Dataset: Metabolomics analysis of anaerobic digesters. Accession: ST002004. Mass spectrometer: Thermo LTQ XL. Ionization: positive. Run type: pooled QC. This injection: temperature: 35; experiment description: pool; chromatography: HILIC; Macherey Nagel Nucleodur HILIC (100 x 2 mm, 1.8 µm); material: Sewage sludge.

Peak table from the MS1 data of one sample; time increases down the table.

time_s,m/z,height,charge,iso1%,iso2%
452,320.118,1.3e4,-,-,-
453,739.571,2.0e4,-,-,-
453,438.377,1.2e4,-,-,-
453,359.723,1.1e4,-,-,-
453,359.211,1.0e4,-,-,-
454,737.565,1.9e5,-,-,-
454,192.141,2.3e4,-,-,-
454,250.180,1.2e4,-,-,-
454,391.283,1.1e4,-,-,-
455,340.259,1.4e5,1,11,-
455,698.485,4.7e4,2,102,-
455,359.135,8.1e3,-,-,-
455,358.269,2.1e4,-,-,-
455,673.340,2.1e4,-,-,-
455,325.072,1.6e4,-,-,-
455,295.665,1.1e4,-,-,-
455,163.968,8.6e3,-,-,-
455,124.086,7.8e3,-,-,-
456,738.568,7.9e4,-,-,-
456,652.411,5.9e4,-,-,-
456,645.309,9.1e3,-,-,-
456,343.295,7.9e3,-,-,-
457,361.229,6.7e4,2,44,-
457,265.154,3.4e4,-,-,-
457,754.438,2.5e4,-,-,-
457,624.379,2.1e4,-,-,-
457,755.432,2.1e4,-,-,-
457,262.201,2.1e4,-,-,-
457,378.321,1.9e4,-,-,-
457,114.091,1.7e4,-,-,-
457,780.454,1.6e4,-,-,-
457,326.067,1.4e4,-,-,-
457,280.173,9.9e3,-,-,-
457,204.995,9.7e3,-,-,-
458,268.096,2.8e4,-,-,-
458,372.346,1.5e4,-,-,-
458,194.527,1.1e4,-,-,-
458,459.317,8.9e3,-,-,-
459,202.180,1.9e4,-,-,-
459,359.251,1.5e4,-,-,-
